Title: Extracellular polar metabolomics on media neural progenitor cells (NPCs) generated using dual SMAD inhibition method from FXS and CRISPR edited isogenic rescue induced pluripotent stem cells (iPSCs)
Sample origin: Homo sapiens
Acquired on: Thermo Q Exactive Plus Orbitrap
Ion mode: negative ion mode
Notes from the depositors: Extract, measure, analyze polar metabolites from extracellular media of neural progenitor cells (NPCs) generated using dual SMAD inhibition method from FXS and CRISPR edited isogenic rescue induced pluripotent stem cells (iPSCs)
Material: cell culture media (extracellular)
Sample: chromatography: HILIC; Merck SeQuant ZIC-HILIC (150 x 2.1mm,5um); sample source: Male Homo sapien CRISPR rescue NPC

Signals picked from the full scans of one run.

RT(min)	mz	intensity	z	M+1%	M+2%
9.49	197.093	6.3e4	-	-	-
9.49	132.041	6.1e4	-	-	-
9.51	193.035	7.6e4	-	-	-
9.51	187.108	6.2e4	-	-	-
9.53	154.086	7.0e4	-	-	-
9.56	175.953	8.0e4	-	-	-
9.56	75.993	7.3e4	-	-	-
9.56	116.906	5.8e4	-	-	-
9.58	91.029	5.3e5	-	-	-
9.58	111.055	9.1e4	-	-	-
9.58	177.040	8.9e4	-	-	-
9.58	178.061	8.7e4	-	-	-
9.58	333.059	8.2e4	-	-	-
9.58	170.046	6.5e4	-	-	-
9.61	172.969	1.3e5	-	-	-
9.63	239.022	8.6e4	-	-	-
9.63	156.066	6.0e4	-	-	-
9.65	152.001	5.9e5	-	-	-
9.65	215.032	4.2e5	-	-	-
9.65	359.120	1.1e5	1	13	-
9.65	118.021	8.4e4	-	-	-
9.65	152.034	7.5e4	-	-	-
9.65	298.990	7.1e4	-	-	-
9.65	171.077	6.3e4	-	-	-
9.68	91.029	6.1e5	-	-	-
9.68	162.077	1.3e5	-	-	-
9.68	217.029	1.3e5	-	-	-
9.68	191.056	1.2e5	-	-	-
9.68	201.037	1.1e5	-	-	-
9.68	219.036	1.1e5	-	-	-
9.68	169.051	9.9e4	-	-	-
9.68	200.986	9.9e4	-	-	-
9.68	141.066	8.2e4	-	-	-
9.68	212.057	7.9e4	-	-	-
9.68	142.040	7.5e4	-	-	-
9.68	162.030	7.3e4	-	-	-
9.68	317.000	6.9e4	-	-	-
9.68	182.046	6.8e4	-	-	-
9.68	185.046	6.4e4	-	-	-
9.68	167.034	5.9e4	-	-	-
9.68	221.012	3.8e5	1	4	2
9.70	95.012	1.0e5	-	-	-
9.75	122.975	2.8e5	-	-	-
9.77	85.028	5.6e5	-	-	-
9.77	172.949	1.2e5	-	-	-
9.77	76.990	8.8e4	-	-	-
9.80	187.108	6.8e4	-	-	-
9.80	126.018	5.9e4	-	-	-
9.80	164.034	5.9e4	-	-	-
9.80	232.936	5.8e4	-	-	-
9.82	94.976	1.6e5	-	-	-
9.82	152.034	7.4e4	-	-	-
9.85	111.044	5.9e4	-	-	-
9.87	294.083	9.7e4	-	-	-
9.87	136.039	8.8e4	-	-	-
9.87	167.057	8.1e4	-	-	-
9.87	134.041	6.8e4	-	-	-
9.92	152.985	1.9e5	-	-	-
9.92	135.030	1.7e5	-	-	-
9.92	228.089	1.7e5	1	4	-
9.92	94.976	1.6e5	-	-	-
9.92	174.066	1.3e5	-	-	-
9.92	200.093	1.2e5	-	-	-
9.92	169.051	1.1e5	-	-	-
9.92	154.086	8.6e4	-	-	-
9.92	182.996	8.1e4	-	-	-
9.92	162.030	7.5e4	-	-	-
9.92	117.054	7.4e4	-	-	-
9.92	220.083	6.8e4	-	-	-
9.92	234.928	6.6e4	-	-	-
9.92	96.044	6.2e4	-	-	-
9.92	158.126	6.0e4	-	-	-
9.94	130.086	6.8e5	-	-	-
9.94	172.965	1.2e5	-	-	-
9.94	131.045	7.8e4	-	-	-
9.94	91.039	5.9e4	-	-	-
9.96	156.943	4.6e5	-	-	-
9.96	129.031	3.4e5	-	-	-
9.96	94.992	3.0e5	-	-	-
9.96	94.976	2.0e5	-	-	-
9.96	172.969	1.2e5	-	-	-
9.96	178.072	7.8e4	-	-	-
9.96	93.045	6.5e4	-	-	-
9.96	172.051	6.5e4	-	-	-
9.99	111.019	4.6e5	-	-	-
9.99	149.046	2.5e5	-	-	-
9.99	76.003	1.5e5	-	-	-
9.99	135.029	1.4e5	-	-	-
9.99	95.012	1.0e5	-	-	-
9.99	98.035	9.5e4	-	-	-
9.99	193.090	8.0e4	-	-	-
10.01	265.093	8.1e4	-	-	-
10.01	232.937	6.8e4	-	-	-
10.01	111.044	6.1e4	-	-	-
10.04	74.992	4.6e5	-	-	-
10.04	153.055	7.3e4	-	-	-
10.06	130.086	6.8e5	-	-	-
10.06	80.964	5.6e5	-	-	-
10.06	251.097	3.7e5	-	-	-
10.06	174.961	2.8e5	-	-	-
